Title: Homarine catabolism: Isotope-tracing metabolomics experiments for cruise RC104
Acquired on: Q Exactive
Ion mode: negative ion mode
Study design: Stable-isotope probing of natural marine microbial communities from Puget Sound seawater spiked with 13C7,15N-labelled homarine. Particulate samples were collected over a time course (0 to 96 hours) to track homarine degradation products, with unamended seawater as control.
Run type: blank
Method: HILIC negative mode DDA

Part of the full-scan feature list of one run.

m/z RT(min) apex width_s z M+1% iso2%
131.0351 14.24 5.0e4 11 - - -
150.9583 14.24 4.5e4 21 - - -
95.0237 14.24 4.1e4 16 - - -
171.0666 14.24 4.0e4 10 - - -
147.0664 14.24 3.1e4 21 - - -
173.0823 14.24 2.2e4 14 - - -
160.0506 14.24 2.1e4 8 - - -
198.0779 14.24 2.0e4 7 - - -
228.0694 14.24 1.8e4 15 - - -
264.4119 14.24 1.7e4 10 - - -
138.9132 14.24 1.4e4 14 - - -
206.1622 14.24 1.3e4 26 - - -
228.9331 14.28 1.0e4 6 - - -
92.0492 14.29 3.8e4 53 - - -
134.0711 14.29 1.5e4 14 - - -
196.9274 14.31 2.3e4 5 - - -
101.0343 14.31 1.9e4 46 - - -
138.0297 14.31 1.2e4 8 - - -
210.9073 14.33 5.5e4 7 - - -
176.9317 14.33 5.1e4 8 - - -
268.8985 14.33 3.0e4 4 - - -
212.0258 14.33 1.5e4 8 - - -
158.0072 14.35 6.3e4 34 - - -
61.0361 14.35 3.8e4 26 - - -
283.6358 14.37 3.3e4 201 - - -
74.0234 14.39 4.9e4 6 - - -
238.8783 14.39 3.4e4 5 - - -
91.0207 14.42 7.5e4 175 - - -
61.0055 14.45 7.4e4 6 - - -
256.8765 14.78 6.2e4 9 - - -
154.9124 14.82 6.3e4 8 - - -
61.0364 14.82 6.2e4 8 - - -
212.0170 14.82 3.7e4 30 - - -
158.0072 14.83 6.9e4 107 - - -
95.9788 14.83 6.8e4 337 - - -
86.0234 14.83 6.3e4 10 - - -
212.1308 14.85 4.0e4 16 - - -
218.8941 14.86 7.4e4 5 - - -
154.9645 14.86 6.3e4 14 - - -
61.0015 14.86 4.8e4 8 - - -
211.9118 14.86 4.6e4 8 - - -
176.9316 14.88 5.6e4 38 - - -
238.8783 14.88 4.5e4 10 - - -
61.0255 14.88 4.3e4 7 - - -
272.8542 14.90 4.4e4 13 - - -
434.8004 14.90 2.5e4 6 - - -
93.0163 14.90 2.3e4 12 - - -
210.9073 14.92 6.9e4 36 - - -
336.8335 14.92 5.6e4 14 - - -
116.9272 14.92 5.1e4 21 - - -
166.0533 14.92 4.5e4 165 - - -
146.0236 14.93 2.1e4 74 - - -
65.9972 14.96 3.1e4 6 - - -
186.0775 14.96 3.0e4 7 - - -
256.2360 14.96 1.8e4 38 - - -
154.0863 14.96 1.1e4 36 - - -
96.9101 14.96 1.1e4 20 - - -
150.9583 15.00 2.6e4 5 - - -
296.8690 15.00 1.5e4 15 - - -
212.3610 15.00 1.4e4 16 - - -
134.8638 15.00 1.1e4 29 - - -
268.8983 15.04 2.9e4 27 - - -
112.9842 15.04 1.4e4 19 - - -
143.9777 15.04 1.3e4 28 - - -
252.9207 15.06 3.2e4 32 - - -
128.9668 15.06 2.7e4 36 - - -
253.9215 15.06 1.5e4 37 - - -
221.1538 15.06 1.2e4 7 - - -
118.0033 15.06 1.1e4 22 - - -
234.9226 15.08 2.3e4 34 - - -
131.0350 15.10 6.6e4 7 - - -
121.0282 15.10 2.7e4 10 - - -
196.9275 15.10 2.1e4 33 - - -
107.0367 15.10 1.3e4 7 - - -
138.0297 15.10 1.2e4 33 - - -
276.8797 15.10 1.2e4 30 - - -
178.9292 15.12 1.2e4 19 - - -
175.0238 15.15 1.5e4 22 - - -
226.8850 15.15 1.5e4 22 - - -
248.9728 15.15 1.4e4 33 - - -
308.8910 15.17 1.6e4 29 - - -
254.9184 15.17 1.5e4 39 - - -
242.9042 15.17 1.2e4 36 - - -
156.0556 15.17 1.1e4 37 - - -
292.9134 15.19 1.9e4 28 - - -
157.0103 15.19 1.6e4 10 - - -
150.9583 15.21 4.1e4 37 - - -
131.0351 15.23 5.2e4 9 - - -
211.7863 15.23 1.3e4 21 - - -
250.9004 15.23 1.1e4 10 - - -
212.2373 15.25 3.2e4 31 - - -
76.9867 15.25 1.5e4 9 - - -
211.9135 15.25 1.4e4 9 - - -
137.9397 15.27 3.7e4 15 - - -
98.0346 15.27 1.7e4 28 - - -
61.0189 15.27 1.6e4 9 - - -
216.0763 15.27 1.1e4 9 - - -
141.0001 15.30 5.3e4 5 - - -
125.8990 15.30 1.3e4 28 - - -
211.2786 15.34 4.3e4 24 - - -
121.0282 15.36 2.7e4 18 - - -
109.0758 15.36 2.2e4 29 - - -
212.1243 15.36 1.5e4 8 - - -
222.9142 15.36 1.3e4 32 - - -
274.9216 15.36 1.1e4 13 - - -
131.0350 15.38 5.5e4 9 - - -
227.0572 15.38 1.2e4 26 - - -
201.0772 15.41 1.4e4 10 - - -
174.0663 15.41 1.3e4 18 - - -
141.0002 15.43 6.7e4 41 - - -
122.9663 15.43 1.3e4 24 - - -
134.9847 15.43 1.1e4 9 - - -
131.0350 15.45 3.7e4 7 - - -
134.9596 15.45 2.6e4 24 - - -
204.9312 15.46 1.5e4 11 - - -
157.0106 15.46 1.4e4 20 - - -
61.0256 15.46 1.4e4 14 - - -
141.9652 15.49 1.6e4 29 - - -
212.0267 15.49 1.3e4 19 - - -
211.0664 15.49 1.2e4 17 - - -
257.9470 15.50 1.3e4 25 - - -
120.9710 15.50 1.1e4 38 - - -
212.1230 15.52 1.8e4 58 - - -
206.1622 15.52 1.4e4 23 - - -
298.9033 15.55 1.3e4 15 - - -
256.8901 15.56 1.1e4 11 - - -
135.0346 15.59 1.1e4 9 - - -
61.0008 15.61 7.2e4 6 - - -
212.0182 15.61 3.6e4 42 - - -
112.9842 15.61 1.8e4 49 - - -
133.0589 15.61 1.2e4 6 - - -
212.1321 15.63 2.9e4 12 - - -
61.0036 15.63 1.5e4 44 - - -
274.9090 15.63 1.3e4 29 - - -
356.8935 15.63 1.1e4 18 - - -
123.6851 15.63 1.1e4 25 - - -
61.0166 15.65 4.5e4 5 - - -
134.9847 15.65 1.1e4 29 - - -
150.9369 15.65 1.1e4 18 - - -
131.0351 15.67 5.8e4 15 - - -
241.9227 15.67 1.1e4 13 - - -
154.0862 15.67 1.0e4 29 - - -
293.1756 15.69 1.5e4 145 - - -
61.0043 15.69 1.2e4 16 - - -
125.8988 15.69 1.1e4 18 - - -
158.0461 15.69 1.0e4 10 - - -
211.2788 15.71 3.9e4 15 - - -
214.9329 15.71 2.6e4 26 - - -
137.9396 15.71 1.6e4 18 - - -
296.8973 15.71 1.4e4 8 - - -
157.0105 15.74 1.1e4 10 - - -
212.0254 15.76 1.9e4 45 - - -
121.0282 15.78 2.9e4 15 - - -
263.9114 15.78 1.7e4 29 - - -
125.8988 15.78 1.4e4 11 - - -
61.0255 15.78 1.3e4 11 - - -
204.0881 15.78 1.2e4 18 - - -
151.0614 15.78 1.1e4 19 - - -
90.9645 15.78 1.1e4 11 - - -
150.9583 15.80 3.9e4 11 - - -
152.9537 15.80 1.0e4 37 - - -
248.9728 15.83 1.7e4 9 - - -
94.9125 15.83 1.5e4 34 - - -
220.9158 15.83 1.2e4 10 - - -
132.8666 15.83 1.1e4 11 - - -
107.0237 15.84 6.8e4 36 - - -
138.0661 15.84 5.7e4 18 - - -
159.0666 15.84 5.7e4 11 - - -
162.0662 15.84 5.6e4 10 - - -
66.0084 15.84 5.5e4 10 - - -
108.0190 15.84 5.5e4 9 - - -
175.0616 15.84 4.6e4 12 - - -
65.9972 15.84 4.4e4 11 - - -
96.0554 15.84 4.0e4 17 - - -
198.0779 15.84 2.4e4 16 - - -
76.9867 15.84 2.4e4 28 - - -
165.0772 15.84 2.3e4 8 - - -
94.0033 15.84 2.1e4 13 - - -
84.0190 15.84 2.1e4 18 - - -
67.0288 15.84 1.8e4 14 - - -
108.0383 15.84 1.7e4 10 - - -
137.0457 15.84 1.7e4 15 - - -
135.0664 15.84 1.6e4 18 - - -
164.0818 15.84 1.6e4 29 - - -
100.0026 15.84 1.5e4 86 - - -
104.0239 15.84 1.5e4 18 - - -
112.0391 15.84 1.5e4 63 - - -
174.0662 15.84 1.5e4 10 - - -
69.0081 15.84 1.4e4 21 - - -
76.0026 15.84 1.2e4 15 - - -
271.9003 15.84 1.2e4 18 - - -
106.0478 15.84 1.1e4 10 - - -
178.0612 15.84 1.0e4 25 - - -
121.0394 15.87 4.8e4 25 - - -
116.0241 15.87 2.8e4 18 - - -
135.0300 15.87 1.9e4 13 - - -
235.1208 15.87 1.9e4 147 - - -
142.0399 15.87 1.6e4 20 - - -
185.0825 15.87 1.4e4 18 - - -
158.0713 15.87 1.1e4 18 - - -
318.8985 15.87 1.1e4 17 - - -
74.9966 15.87 1.0e4 47 - - -
274.9215 15.89 1.7e4 19 - - -
61.1150 15.91 6.3e4 6 - - -
150.9583 15.91 4.2e4 15 - - -
292.9135 15.93 1.4e4 14 - - -
265.9092 15.93 1.2e4 7 - - -
314.8807 15.95 1.6e4 90 - - -
104.0241 15.95 1.4e4 33 - - -
232.9237 15.95 1.4e4 26 - - -
211.7863 15.95 1.4e4 6 - - -
262.9011 15.95 1.2e4 18 - - -
90.9755 15.95 1.1e4 43 - - -
212.3618 15.95 1.1e4 8 - - -
199.9562 15.97 1.2e4 11 - - -
151.0502 15.97 1.1e4 14 - - -
192.9716 15.99 5.5e4 56 - - -
61.0361 15.99 2.7e4 14 - - -
222.9141 16.02 1.4e4 74 - - -
272.8988 16.02 1.1e4 9 - - -
212.2361 16.03 3.1e4 7 - - -
211.9116 16.05 4.1e4 9 - - -
99.9244 16.05 3.2e4 99 - - -
212.1229 16.05 1.5e4 26 - - -
206.1622 16.05 1.2e4 18 - - -
84.0271 16.07 1.4e4 39 - - -
290.9220 16.09 1.4e4 88 - - -
160.9532 16.09 1.2e4 25 - - -
200.9530 16.09 1.2e4 42 - - -
300.9236 16.09 1.1e4 34 - - -
159.0665 16.12 6.1e4 21 - - -
131.0350 16.12 5.2e4 11 - - -
178.0613 16.12 1.5e4 19 - - -
156.0556 16.12 1.4e4 44 - - -
191.0566 16.12 1.3e4 27 - - -
183.0668 16.12 1.2e4 15 - - -
74.9883 16.12 1.1e4 44 - - -
132.0191 16.12 1.1e4 21 - - -
211.2791 16.14 3.8e4 21 - - -
89.0131 16.14 2.3e4 13 - - -
61.1150 16.16 6.5e4 8 - - -
90.9322 16.16 1.5e4 69 - - -
184.0619 16.16 1.4e4 28 - - -
264.4119 16.16 1.2e4 17 - - -
84.0441 16.16 1.1e4 14 - - -
121.0281 16.18 2.2e4 10 - - -
61.0256 16.18 1.7e4 25 - - -
304.8860 16.18 1.6e4 11 - - -
212.0259 16.18 1.5e4 14 - - -
254.9124 16.18 1.4e4 39 - - -
138.9363 16.18 1.1e4 18 - - -
117.0445 16.20 1.1e4 43 - - -
150.9583 16.22 4.1e4 12 - - -
90.9645 16.22 1.2e4 16 - - -
194.9692 16.22 1.0e4 10 - - -
220.9158 16.24 1.5e4 30 - - -
283.8796 16.24 1.5e4 35 - - -
284.2673 16.24 1.4e4 51 - - -
128.0340 16.26 1.6e4 21 - - -
316.9011 16.28 1.8e4 18 - - -
356.8937 16.28 1.6e4 97 - - -
61.0024 16.28 1.5e4 43 - - -
61.1148 16.31 5.4e4 11 - - -
117.9274 16.31 2.0e4 60 - - -
61.0255 16.31 1.6e4 18 - - -
318.8864 16.31 1.4e4 10 - - -
306.8994 16.31 1.3e4 49 - - -
211.2762 16.31 1.1e4 10 - - -
131.0351 16.33 7.8e4 16 - - -
66.0084 16.33 4.1e4 8 - - -
144.0556 16.33 3.5e4 12 - - -
177.0772 16.33 3.1e4 25 - - -
202.0726 16.33 3.1e4 11 - - -
187.0616 16.33 2.8e4 22 - - -
264.9105 16.33 2.4e4 8 - - -
228.0694 16.33 1.8e4 81 - - -
94.0033 16.33 1.7e4 22 - - -
201.0773 16.33 1.6e4 19 - - -
193.0724 16.33 1.5e4 7 - - -
271.9003 16.33 1.4e4 35 - - -
199.0729 16.33 1.1e4 13 - - -
171.0190 16.33 1.1e4 20 - - -
167.0564 16.33 1.1e4 9 - - -
107.0237 16.35 7.5e4 12 - - -
171.0666 16.35 5.3e4 24 - - -
155.9992 16.35 3.3e4 85 - - -
166.0611 16.35 2.3e4 10 - - -
152.0454 16.35 2.3e4 11 - - -
94.0285 16.35 2.0e4 26 - - -
102.9874 16.35 1.4e4 70 - - -
228.0882 16.35 1.1e4 15 - - -
157.0509 16.37 7.2e4 11 - - -
147.0664 16.37 4.9e4 25 - - -
212.1314 16.37 3.3e4 20 - - -
173.0459 16.37 2.6e4 12 - - -
274.9089 16.37 2.1e4 27 - - -
188.0567 16.37 1.7e4 8 - - -
253.9021 16.37 1.5e4 11 - - -
129.0544 16.37 1.5e4 28 - - -
200.0933 16.37 1.4e4 23 - - -
151.0502 16.37 1.3e4 27 - - -
232.9642 16.37 1.3e4 14 - - -
157.0107 16.37 1.1e4 16 - - -
121.0587 16.37 1.1e4 6 - - -
121.0282 16.39 2.7e4 11 - - -
61.0013 16.39 2.1e4 12 - - -
288.9576 16.39 1.6e4 168 - - -
322.9180 16.39 1.2e4 16 - - -
122.9663 16.41 1.2e4 149 - - -
275.8907 16.41 1.1e4 15 - - -
61.0169 16.45 7.2e4 10 - - -
61.1149 16.45 6.1e4 8 - - -
264.9427 16.45 1.7e4 50 - - -
252.9208 16.45 1.3e4 8 - - -
214.9329 16.48 3.1e4 40 - - -
245.9134 16.48 1.9e4 61 - - -
250.9218 16.48 1.4e4 10 - - -
135.0664 16.50 2.0e4 11 - - -
187.9299 16.50 1.5e4 23 - - -
203.9281 16.50 1.4e4 54 - - -
61.1150 16.52 6.5e4 8 - - -
237.1238 16.52 1.7e4 66 - - -
152.9825 16.52 1.4e4 8 - - -
171.1381 16.54 1.8e4 23 - - -
300.9235 16.54 1.4e4 20 - - -
67.0288 16.54 1.3e4 5 - - -
165.0183 16.59 1.6e4 40 - - -
143.9144 16.60 3.8e4 51 - - -
118.0034 16.60 1.4e4 75 - - -
211.2793 16.62 4.5e4 9 - - -
256.8901 16.62 1.7e4 153 - - -
221.1538 16.62 1.2e4 13 - - -
212.0176 16.66 3.6e4 40 - - -
121.0282 16.66 2.8e4 18 - - -
209.0085 16.66 2.6e4 23 - - -
248.9649 16.66 2.1e4 10 - - -
156.9384 16.66 1.6e4 57 - - -
211.7862 16.66 1.4e4 20 - - -
201.0772 16.66 1.3e4 17 - - -
175.0615 16.69 5.7e4 11 - - -
186.0775 16.69 5.1e4 47 - - -
65.9972 16.69 4.8e4 9 - - -
149.0457 16.69 4.7e4 10 - - -
66.0084 16.69 4.7e4 9 - - -
116.0241 16.69 3.2e4 24 - - -
104.0240 16.69 2.7e4 10 - - -
69.0081 16.69 2.6e4 11 - - -
76.9867 16.69 2.6e4 20 - - -
154.0610 16.69 1.9e4 22 - - -
84.0270 16.69 1.8e4 12 - - -
164.0818 16.69 1.7e4 90 - - -
183.0667 16.69 1.7e4 18 - - -
146.0541 16.69 1.5e4 23 - - -
76.0027 16.69 1.3e4 8 - - -
141.0294 16.69 1.3e4 14 - - -
284.2672 16.69 1.2e4 34 - - -
191.0931 16.69 1.2e4 31 - - -
158.0349 16.69 1.2e4 10 - - -
204.0882 16.69 1.2e4 14 - - -
135.0187 16.69 1.2e4 12 - - -
132.0191 16.69 1.2e4 38 - - -
61.1150 16.71 6.4e4 16 - - -
115.0500 16.71 1.6e4 38 - - -
274.9445 16.71 1.5e4 60 - - -
232.9237 16.71 1.4e4 23 - - -
296.8971 16.71 1.3e4 31 - - -
150.9583 16.73 4.9e4 41 - - -
208.9491 16.73 4.8e4 70 - - -
158.9552 16.73 1.6e4 30 - - -
216.0883 16.75 2.1e4 13 - - -
205.0725 16.75 1.6e4 30 - - -
136.9782 16.75 1.2e4 128 - - -
188.0568 16.75 1.2e4 18 - - -
87.0074 16.77 1.9e4 103 - - -
149.0539 16.77 1.3e4 9 - - -
61.0048 16.77 1.2e4 6 - - -
211.0663 16.77 1.2e4 28 - - -
61.0363 16.79 2.8e4 10 - - -
199.1695 16.79 1.7e4 110 - - -
250.9626 16.79 1.3e4 18 - - -
76.9967 16.79 1.3e4 54 - - -
206.1622 16.79 1.2e4 48 - - -
179.0565 16.79 1.2e4 23 - - -
61.0171 16.81 5.8e4 6 - - -
102.9873 16.81 1.3e4 20 - - -
176.0567 16.81 1.2e4 22 - - -
166.9513 16.83 1.2e4 12 - - -
200.0933 16.86 1.5e4 14 - - -
158.0713 16.86 1.5e4 41 - - -
227.2009 16.86 1.2e4 12 - - -
115.0289 16.86 1.1e4 22 - - -
131.0350 16.88 7.6e4 17 - - -
214.9329 16.88 3.7e4 26 - - -
121.0282 16.88 2.9e4 27 - - -
173.0823 16.88 2.9e4 60 - - -
271.9001 16.88 1.6e4 14 - - -
118.0033 16.88 1.6e4 20 - - -
275.8907 16.88 1.3e4 23 - - -
141.0657 16.88 1.2e4 21 - - -
254.9125 16.90 2.1e4 13 - - -
